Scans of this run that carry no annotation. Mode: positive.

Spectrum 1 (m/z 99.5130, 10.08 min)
88.0030 (23), 89.4884 (23), 97.0098 (100), 98.0085 (19), 99.5125 (80)

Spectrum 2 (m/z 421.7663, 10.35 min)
130.9977 (13), 142.1263 (15), 149.0250 (100), 150.0309 (32), 163.0103 (19), 167.0269 (18), 174.9836 (16), 181.0273 (21), 184.0780 (25), 184.8963 (13), 185.0171 (14), 189.0018 (21), 190.9053 (18), 239.0667 (14), 253.0700 (13), 259.1071 (19), 269.0797 (16), 275.1664 (21), 310.0732 (13), 323.9873 (16), 337.1633 (52), 338.1723 (32), 339.1651 (16), 341.1694 (20), 366.7862 (13), 402.0176 (13), 407.3022 (13), 421.7667 (24)

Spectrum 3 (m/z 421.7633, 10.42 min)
86.0959 (31), 123.0429 (16), 124.9971 (16), 149.0229 (74), 156.9981 (16), 173.0188 (19), 174.9901 (45), 179.0738 (22), 179.9874 (16), 181.0192 (26), 183.0356 (17), 184.0797 (21), 186.0789 (19), 194.9980 (20), 195.1211 (15), 209.0493 (16), 227.0298 (22), 233.9291 (17), 240.0570 (15), 321.1472 (20), 322.0478 (15), 334.1728 (18), 337.1674 (100), 338.1701 (24), 339.1600 (46), 379.2269 (22), 380.7778 (16), 421.7577 (19)

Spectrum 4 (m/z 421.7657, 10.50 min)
125.0031 (36), 140.0715 (26), 143.0004 (22), 149.0209 (25), 170.9938 (27), 176.9897 (31), 181.0283 (30), 184.0728 (30), 184.8918 (22), 202.9997 (23), 206.9052 (38), 213.0421 (31), 220.8421 (26), 221.0629 (23), 224.0729 (25), 225.0460 (31), 227.0212 (22), 260.9969 (24), 267.2765 (24), 270.0735 (29), 284.8173 (22), 299.1161 (30), 304.9748 (31), 334.1634 (37), 337.1680 (100), 338.1726 (22), 356.2116 (25), 400.2546 (23)

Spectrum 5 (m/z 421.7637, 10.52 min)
86.0947 (44), 99.1088 (31), 117.9566 (27), 124.9995 (35), 150.0274 (41), 174.9908 (29), 176.9718 (25), 181.0504 (22), 183.0031 (24), 184.0764 (51), 185.0107 (30), 188.9965 (31), 192.9968 (31), 195.9263 (22), 205.0205 (23), 216.0575 (45), 217.0228 (22), 225.0121 (44), 226.9506 (25), 228.9375 (29), 260.0150 (24), 337.1690 (100), 339.2142 (30), 342.1741 (24), 365.2011 (30), 376.2120 (25), 379.7455 (24), 388.2605 (66)

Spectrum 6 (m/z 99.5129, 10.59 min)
88.0010 (20), 92.9471 (14), 97.0097 (100), 99.5134 (54)

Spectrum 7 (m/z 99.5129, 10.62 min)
78.9982 (56), 88.0022 (75), 92.9471 (42), 97.0060 (100), 98.0067 (50)

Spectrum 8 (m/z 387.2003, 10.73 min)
82.9443 (9), 116.9785 (20), 133.9752 (8), 230.8747 (7), 233.8964 (12), 251.8874 (7), 303.3119 (11), 321.8316 (8), 326.9608 (9), 329.3202 (9), 339.3153 (10), 341.1998 (12), 342.7742 (7), 344.7686 (6), 344.9465 (8), 345.7051 (7), 355.1349 (6), 361.8295 (10), 385.1826 (9), 385.2568 (16), 385.3289 (8), 387.2045 (100)

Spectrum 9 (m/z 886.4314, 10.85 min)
159.1141 (15), 177.1673 (15), 227.9154 (19), 229.9343 (40), 243.9235 (18), 246.9224 (15), 415.2169 (31), 425.2628 (15), 444.1445 (16), 501.1474 (17), 503.1942 (19), 522.1340 (22), 524.1837 (21), 526.1943 (19), 539.1367 (15), 540.1390 (23), 540.1900 (17), 604.3240 (15), 610.1603 (15), 623.5151 (44), 627.5389 (26), 661.4888 (29), 790.9534 (22), 793.3897 (26), 850.4033 (15), 868.4155 (100), 869.3156 (17), 869.4305 (64)

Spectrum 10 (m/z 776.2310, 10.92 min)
87.0456 (18), 167.0545 (12), 184.0745 (48), 223.0628 (37), 225.0451 (35), 233.1730 (13), 281.0519 (15), 283.0293 (12), 285.0119 (21), 297.0811 (35), 298.0830 (18), 299.0623 (84), 300.0620 (24), 355.0717 (54), 356.0720 (28), 357.0689 (21), 359.0296 (14), 360.0275 (12), 371.1018 (100), 372.1027 (26), 373.0951 (28), 429.0930 (17), 445.1222 (41), 446.1302 (17), 447.1232 (15), 503.1134 (15), 519.1470 (17), 776.2355 (23)

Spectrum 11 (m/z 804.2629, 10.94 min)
87.0452 (16), 146.9837 (7), 184.0363 (5), 184.0742 (100), 185.0789 (6), 258.1660 (6), 283.9985 (7), 604.5396 (5), 625.5227 (5), 785.4741 (5), 802.4762 (5), 802.5443 (5), 804.2633 (16)

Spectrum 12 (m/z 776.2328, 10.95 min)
167.0573 (31), 184.0742 (100), 223.0637 (51), 224.0646 (15), 225.0462 (56), 267.0007 (20), 281.0517 (24), 282.0539 (12), 285.0100 (52), 297.0825 (15), 299.0652 (89), 300.0659 (29), 303.0216 (14), 355.0695 (89), 356.0643 (27), 357.0688 (28), 359.0278 (41), 371.1028 (79), 372.0990 (32), 373.0967 (23), 374.0853 (15), 389.1004 (18), 429.0920 (24), 430.0921 (14), 445.1223 (45), 503.1066 (27), 519.1446 (20), 741.2045 (14)

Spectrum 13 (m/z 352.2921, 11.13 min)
119.0524 (12), 125.0008 (11), 138.1308 (10), 184.0729 (100), 192.0444 (8), 195.1172 (10), 219.0728 (11), 264.2696 (59), 265.2747 (27), 271.0639 (10), 279.2406 (9), 341.8893 (8), 343.2848 (25), 343.6755 (5), 343.7203 (4), 348.0872 (9)

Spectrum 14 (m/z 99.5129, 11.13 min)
88.0047 (100), 97.0087 (55)

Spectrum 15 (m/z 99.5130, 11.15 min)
88.0060 (29), 92.9514 (10), 97.0109 (100), 97.0505 (22)

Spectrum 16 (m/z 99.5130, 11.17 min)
88.0042 (40), 97.0123 (100), 98.0090 (38)

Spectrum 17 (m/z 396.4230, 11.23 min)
109.0999 (3), 130.9971 (4), 172.0499 (3), 177.0141 (6), 185.8880 (4), 189.0126 (4), 191.0032 (4), 200.2032 (10), 208.8911 (3), 214.2263 (9), 226.9637 (3), 228.8970 (4), 265.0329 (3), 273.9599 (3), 278.9961 (4), 284.8272 (3), 295.1950 (3), 302.8191 (3), 304.8161 (4), 333.1468 (3), 337.1025 (3), 352.7960 (4), 361.1679 (3), 374.8134 (6), 376.3044 (3), 379.2844 (4), 394.2975 (3), 396.4231 (100)

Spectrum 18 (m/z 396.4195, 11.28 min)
80.9499 (2), 85.1022 (3), 148.9321 (3), 160.9855 (3), 168.0074 (2), 184.8918 (2), 199.0011 (3), 200.2027 (3), 211.0267 (2), 214.2179 (3), 216.0495 (3), 217.9421 (2), 271.9785 (2), 284.3047 (2), 285.2979 (2), 324.2706 (2), 336.3217 (4), 343.2010 (4), 352.8268 (2), 358.7721 (2), 363.1673 (3), 367.1790 (2), 373.8389 (3), 380.2601 (3), 394.0043 (3), 394.3383 (4), 394.4123 (2), 396.4210 (100)

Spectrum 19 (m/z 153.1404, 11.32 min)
99.0433 (8), 109.0762 (11), 137.1072 (7), 153.1395 (100)

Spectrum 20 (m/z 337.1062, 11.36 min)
80.9437 (11), 162.9085 (8), 184.8944 (9), 189.0863 (6), 190.1699 (7), 281.1771 (10), 296.3201 (8), 335.2207 (5), 337.1063 (100)

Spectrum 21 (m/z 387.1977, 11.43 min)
80.9456 (5), 82.9471 (5), 179.0331 (12), 190.9047 (12), 192.9056 (9), 210.8883 (8), 215.0166 (8), 216.9311 (4), 222.9759 (8), 235.0594 (6), 241.0423 (6), 269.0869 (4), 295.1902 (9), 299.0553 (6), 324.1724 (6), 327.0464 (6), 329.1595 (6), 339.3528 (13), 340.9070 (5), 341.1990 (19), 343.7370 (6), 367.8615 (8), 385.0153 (8), 385.2527 (31), 387.2011 (100)

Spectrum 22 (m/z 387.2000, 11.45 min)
125.0987 (6), 162.9080 (8), 167.0511 (8), 184.9969 (4), 190.9106 (6), 199.0537 (11), 208.8922 (8), 215.1822 (7), 217.0016 (7), 218.8898 (7), 228.8934 (8), 251.0648 (8), 252.8702 (7), 253.2372 (6), 271.1891 (6), 283.2844 (7), 284.0852 (8), 303.9738 (6), 323.2023 (7), 341.1963 (8), 349.2638 (5), 356.7977 (6), 363.7961 (6), 375.1299 (7), 381.7773 (6), 385.2115 (5), 385.2566 (24), 387.1994 (100)

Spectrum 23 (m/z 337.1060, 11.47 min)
82.9457 (10), 83.0853 (16), 107.9672 (12), 123.0041 (13), 137.0386 (9), 151.0706 (12), 190.9049 (11), 197.0771 (10), 198.1820 (16), 208.9200 (11), 217.0473 (11), 225.1188 (13), 251.1119 (13), 263.1677 (9), 267.1249 (9), 270.1367 (7), 276.2315 (13), 276.9680 (10), 317.1506 (22), 329.2410 (5), 335.2184 (29), 335.3116 (8), 337.1103 (100)

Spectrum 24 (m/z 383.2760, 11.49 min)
162.9068 (7), 196.2168 (9), 213.9762 (7), 249.9195 (9), 259.0275 (7), 261.0171 (10), 288.8426 (6), 314.1098 (11), 337.3354 (6), 338.3412 (18), 339.3504 (8), 341.1729 (8), 341.1933 (7), 346.2297 (5), 381.1391 (6), 381.2112 (11), 383.2761 (100)

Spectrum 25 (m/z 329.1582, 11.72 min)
80.9411 (6), 82.9451 (6), 90.9758 (9), 121.1035 (7), 140.0732 (8), 165.9126 (8), 184.8887 (7), 194.8648 (6), 222.8667 (5), 223.8627 (7), 226.1110 (6), 230.8906 (6), 233.9059 (12), 245.8701 (6), 246.9421 (6), 259.8868 (9), 263.8950 (19), 264.8903 (6), 280.9119 (12), 282.8219 (12), 283.1529 (10), 284.1768 (6), 284.8237 (6), 286.9004 (7), 309.2483 (7), 316.1927 (6), 316.6971 (12), 329.1579 (100)

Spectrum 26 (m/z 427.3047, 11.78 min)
90.9707 (4), 138.9060 (4), 151.1533 (6), 165.0924 (5), 184.0775 (6), 190.9041 (6), 208.9060 (7), 242.2890 (5), 252.7195 (11), 256.8115 (6), 302.8379 (4), 309.1276 (6), 317.2323 (5), 322.0134 (9), 355.8084 (4), 357.2016 (7), 360.7831 (7), 382.3386 (8), 382.9762 (5), 425.0926 (4), 425.3509 (6), 427.3037 (100)

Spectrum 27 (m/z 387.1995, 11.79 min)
80.9505 (18), 90.9758 (7), 115.9625 (6), 118.9729 (5), 151.9374 (10), 184.9247 (6), 196.8693 (7), 209.1786 (7), 216.9201 (8), 217.0782 (7), 238.8411 (5), 252.9644 (7), 254.1733 (8), 295.1853 (8), 310.2688 (4), 313.8073 (4), 338.1658 (5), 339.3526 (6), 340.7419 (4), 341.1999 (7), 345.8076 (6), 361.8208 (4), 385.2531 (39), 385.2977 (15), 387.2028 (100)

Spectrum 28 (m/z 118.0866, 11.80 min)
101.0545 (6), 118.0865 (100)

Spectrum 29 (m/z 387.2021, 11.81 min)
111.1179 (5), 148.9794 (5), 166.9922 (5), 168.0513 (6), 184.8922 (6), 190.8840 (9), 209.0583 (5), 220.8623 (5), 222.8472 (6), 234.9887 (10), 253.1696 (5), 273.8869 (8), 284.8180 (8), 288.9958 (12), 300.0638 (5), 317.0030 (8), 331.8253 (10), 338.3555 (5), 340.3491 (7), 341.1924 (21), 342.1899 (10), 343.9376 (4), 363.8326 (8), 382.7416 (6), 385.1934 (3), 385.2523 (18), 385.2995 (25), 387.1992 (100)

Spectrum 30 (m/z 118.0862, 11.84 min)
76.9328 (5), 118.0857 (100)

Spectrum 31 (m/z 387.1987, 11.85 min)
80.9482 (15), 99.0448 (7), 140.8959 (6), 142.0484 (7), 152.0729 (7), 175.0626 (12), 220.8738 (10), 236.8524 (6), 243.8487 (8), 266.1474 (5), 284.8195 (5), 289.9930 (9), 295.1971 (7), 299.0378 (3), 302.9240 (7), 320.7934 (4), 328.0601 (5), 339.3362 (13), 341.1999 (15), 343.9706 (4), 351.3370 (5), 385.1513 (8), 385.2085 (8), 385.2516 (46), 387.1978 (100)

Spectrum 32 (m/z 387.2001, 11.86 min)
80.9481 (8), 117.9542 (4), 136.1133 (6), 168.0778 (6), 170.1426 (10), 185.0342 (8), 216.9263 (5), 218.8460 (4), 218.9171 (5), 228.8301 (4), 231.9069 (6), 238.8823 (6), 253.0226 (8), 257.1033 (5), 273.9583 (6), 281.7770 (9), 283.1542 (5), 335.9263 (8), 339.3468 (6), 339.3699 (6), 340.8444 (6), 341.1910 (14), 348.7429 (6), 349.2668 (6), 385.1591 (9), 385.2577 (39), 385.3680 (7), 387.1998 (100)

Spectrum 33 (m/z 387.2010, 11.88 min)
107.9644 (6), 132.9863 (5), 137.9671 (7), 138.9084 (6), 140.0696 (5), 152.0692 (5), 188.8976 (5), 190.9090 (7), 199.8964 (8), 200.8673 (6), 201.0519 (6), 205.8848 (5), 280.1712 (5), 315.1110 (4), 338.8034 (4), 339.2424 (4), 339.3539 (5), 342.7649 (5), 345.8137 (5), 348.7803 (6), 384.2271 (3), 385.1577 (4), 385.2569 (33), 387.1969 (100)

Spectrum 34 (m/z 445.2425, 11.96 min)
80.9482 (12), 82.9416 (7), 90.9803 (8), 107.9659 (16), 163.0173 (11), 180.9197 (7), 182.1050 (7), 190.9089 (11), 193.0535 (7), 216.0331 (10), 225.0557 (10), 242.8443 (5), 250.9647 (9), 312.7591 (7), 341.1897 (8), 342.1963 (7), 365.0551 (11), 399.2338 (27), 400.2374 (8), 400.7125 (11), 404.7422 (12), 420.7491 (4), 429.3437 (4), 443.3285 (6), 445.2373 (100)

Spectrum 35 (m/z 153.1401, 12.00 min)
111.0930 (10), 120.9160 (6), 135.9252 (5), 136.0884 (8), 153.1407 (100)

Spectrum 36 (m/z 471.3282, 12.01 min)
80.9471 (5), 158.9600 (6), 158.9850 (6), 186.8635 (5), 190.9026 (6), 242.2848 (7), 242.8764 (9), 254.2497 (5), 254.8660 (6), 268.8248 (8), 275.1228 (6), 281.8474 (5), 283.1786 (8), 284.8065 (7), 285.7874 (5), 301.1046 (6), 304.9729 (13), 306.7828 (5), 308.8382 (8), 370.9812 (9), 387.0034 (7), 410.8701 (7), 431.9051 (7), 468.4780 (10), 469.2436 (6), 469.3584 (7), 469.6532 (8), 471.3298 (100)

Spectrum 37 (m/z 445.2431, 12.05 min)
80.9473 (9), 90.9755 (7), 98.9843 (7), 107.9701 (15), 119.8726 (10), 124.9983 (8), 190.8800 (9), 210.0377 (6), 217.0232 (7), 221.0510 (9), 239.0758 (8), 240.8560 (6), 242.8200 (7), 260.9474 (6), 274.9618 (7), 337.1890 (7), 353.0367 (8), 353.2366 (6), 361.7944 (6), 399.2385 (13), 400.0157 (6), 401.2447 (6), 410.9310 (8), 422.2791 (6), 425.2003 (6), 443.3161 (10), 443.3525 (10), 445.2389 (100)

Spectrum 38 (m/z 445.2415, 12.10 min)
80.9476 (21), 84.0165 (11), 107.9661 (7), 133.9749 (9), 153.9983 (5), 181.0463 (8), 184.8747 (7), 190.8958 (10), 226.0480 (6), 246.9111 (8), 270.0207 (8), 271.0922 (6), 274.9629 (5), 278.9126 (6), 279.0236 (6), 281.2079 (10), 306.0997 (8), 330.8211 (7), 336.8244 (9), 357.1862 (7), 379.8317 (7), 385.2775 (6), 399.2304 (20), 403.0299 (6), 443.1983 (6), 443.2392 (7), 443.2892 (11), 445.2388 (100)

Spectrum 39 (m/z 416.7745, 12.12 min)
80.9487 (100), 90.9774 (15), 107.9684 (5), 135.0049 (7), 157.9625 (7), 162.9968 (7), 190.9079 (16), 201.0180 (8), 231.9286 (8), 248.8653 (7), 263.8943 (9), 296.9810 (9), 300.7783 (7), 308.2033 (14), 325.2086 (7), 332.8322 (6), 359.7505 (10), 414.2528 (5), 414.3059 (9), 415.1563 (15), 415.1885 (8), 415.2363 (19)

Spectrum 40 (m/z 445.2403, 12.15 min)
107.9697 (5), 135.0040 (5), 163.9100 (7), 180.9148 (6), 187.0319 (5), 205.9541 (5), 214.9812 (5), 215.0283 (7), 227.0686 (5), 285.2138 (4), 288.8301 (4), 288.9591 (6), 295.1894 (7), 309.7304 (4), 314.1414 (8), 322.7852 (11), 341.1862 (8), 342.7721 (7), 370.9568 (4), 378.9651 (4), 399.2336 (19), 405.0202 (4), 414.0202 (5), 441.0222 (4), 442.9832 (3), 443.2419 (5), 443.3390 (25), 445.2365 (100)

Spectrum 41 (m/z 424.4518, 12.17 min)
82.9443 (3), 90.9804 (2), 107.9669 (2), 110.1073 (2), 125.9479 (3), 149.0962 (2), 161.0223 (2), 162.9089 (2), 183.0293 (2), 188.1581 (2), 200.2040 (3), 228.2331 (2), 256.2739 (2), 256.8263 (2), 258.2693 (1), 296.9048 (2), 324.8316 (2), 337.1629 (2), 354.8749 (2), 371.1664 (2), 377.3232 (2), 382.6803 (1), 382.8504 (2), 400.6671 (1), 422.2557 (2), 422.3626 (1), 422.4386 (2), 424.4523 (100)

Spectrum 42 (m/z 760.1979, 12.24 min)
184.0754 (100), 223.0652 (39), 225.0423 (58), 281.0539 (13), 285.0124 (40), 286.0161 (15), 297.0869 (22), 299.0634 (43), 300.0653 (12), 355.0720 (54), 356.0747 (24), 359.0271 (22), 360.0354 (12), 371.1020 (82), 372.1033 (46), 374.1012 (11), 429.0896 (19), 445.1190 (37), 446.1262 (16), 447.1100 (12), 756.5037 (48), 756.5569 (15), 756.9915 (57), 757.5114 (37), 757.5657 (14), 757.9981 (19), 758.5712 (25), 760.2019 (74)

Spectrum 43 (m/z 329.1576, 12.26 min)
80.9497 (11), 123.0396 (4), 126.0058 (3), 135.0043 (9), 158.9826 (7), 162.9073 (8), 162.9978 (7), 169.0905 (6), 184.8664 (6), 208.9484 (6), 229.8979 (5), 230.8839 (7), 233.9061 (8), 240.8740 (6), 244.8899 (3), 245.8843 (6), 252.9843 (4), 253.9065 (10), 255.1817 (7), 263.8926 (20), 264.8875 (3), 284.8057 (7), 285.9059 (5), 303.9214 (6), 304.9093 (4), 310.2390 (6), 327.2541 (17), 329.1593 (100)

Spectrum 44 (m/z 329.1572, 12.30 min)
90.9720 (11), 118.9703 (8), 135.0021 (13), 162.9962 (12), 194.8672 (9), 203.0672 (11), 212.8739 (21), 235.7770 (9), 235.8942 (9), 244.8873 (8), 261.0237 (8), 261.8938 (9), 262.9004 (12), 263.8882 (22), 264.8873 (8), 265.8848 (9), 283.1328 (10), 283.1567 (13), 284.8091 (16), 285.8161 (8), 285.9195 (21), 301.8255 (10), 306.2242 (10), 307.1875 (12), 311.3096 (9), 327.1807 (11), 327.3857 (9), 329.1553 (100)

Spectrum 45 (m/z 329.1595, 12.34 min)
82.9451 (8), 87.0436 (5), 90.9772 (5), 117.1526 (6), 132.9899 (7), 135.0035 (5), 162.9092 (11), 199.9929 (5), 211.8896 (5), 214.8753 (6), 218.9153 (7), 233.9025 (6), 239.8766 (5), 240.8831 (6), 242.2803 (6), 245.0241 (5), 262.8998 (6), 263.8918 (18), 279.9050 (5), 281.9039 (10), 282.8260 (10), 283.1494 (11), 283.8986 (7), 284.8102 (9), 284.9063 (8), 286.9857 (14), 288.9111 (6), 329.1577 (100)

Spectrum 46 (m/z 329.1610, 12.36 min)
80.9482 (8), 132.9826 (12), 158.9604 (15), 159.8971 (10), 197.0553 (9), 217.8881 (9), 220.1768 (5), 227.0300 (10), 235.8943 (10), 245.8769 (8), 246.8797 (9), 253.9043 (9), 258.8858 (9), 263.8939 (20), 280.9048 (8), 281.8991 (18), 283.1453 (7), 284.8083 (10), 302.8300 (10), 327.2100 (11), 327.2472 (7), 327.3012 (10), 329.1602 (100)

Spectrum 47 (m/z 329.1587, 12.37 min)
90.9775 (9), 117.9604 (9), 119.0888 (8), 158.9632 (7), 180.9084 (6), 220.8692 (7), 221.0741 (8), 234.9044 (9), 235.8968 (20), 240.8677 (5), 245.8757 (9), 262.8984 (14), 263.8958 (25), 264.9763 (5), 265.1879 (5), 265.8872 (9), 281.8980 (20), 282.8235 (7), 283.1561 (5), 286.3181 (14), 286.9020 (5), 286.9926 (5), 300.8249 (6), 302.8240 (6), 327.1572 (8), 327.1992 (7), 327.2299 (6), 329.1579 (100)

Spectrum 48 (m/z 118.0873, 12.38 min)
76.9342 (6), 118.0874 (100)

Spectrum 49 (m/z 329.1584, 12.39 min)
80.9468 (22), 90.9767 (12), 118.9677 (8), 158.9676 (13), 167.0929 (12), 193.1535 (15), 230.8522 (10), 235.8912 (8), 238.8312 (9), 240.8656 (14), 252.9196 (9), 254.8741 (10), 258.8874 (8), 259.0353 (10), 263.8914 (25), 264.8936 (41), 271.1495 (8), 285.7571 (16), 286.9146 (18), 287.3211 (8), 287.9085 (9), 296.3699 (13), 302.1759 (7), 305.9562 (9), 326.9446 (9), 327.0475 (8), 327.2158 (8), 329.1587 (100)

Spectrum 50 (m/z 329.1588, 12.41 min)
82.9419 (7), 90.9749 (17), 101.0714 (10), 128.9607 (9), 158.9609 (14), 162.9080 (7), 171.0186 (7), 177.0718 (9), 190.8990 (8), 212.8761 (11), 222.8663 (9), 238.8808 (9), 240.8719 (8), 243.8846 (6), 244.8816 (7), 245.8734 (22), 260.8736 (11), 262.8517 (8), 263.8936 (14), 280.9134 (17), 281.8916 (7), 281.9255 (8), 282.8274 (6), 284.0022 (9), 286.9065 (7), 304.9835 (9), 307.6875 (10), 329.1562 (100)

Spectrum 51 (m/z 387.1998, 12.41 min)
80.9495 (17), 90.9806 (6), 184.8901 (4), 218.9219 (4), 220.8596 (2), 233.9858 (3), 242.8531 (4), 247.0291 (4), 283.1547 (4), 284.8127 (5), 311.1353 (4), 339.3508 (5), 341.1865 (6), 342.1985 (5), 345.0079 (4), 350.0798 (4), 354.7855 (7), 356.2807 (3), 383.0255 (4), 384.4076 (3), 385.2615 (29), 385.3349 (4), 387.1979 (100)

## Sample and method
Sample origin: Mus musculus
Acquired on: Bruker impact HD (Q-TOF)
Material: serum
Time: embryonic day 17.5
Title: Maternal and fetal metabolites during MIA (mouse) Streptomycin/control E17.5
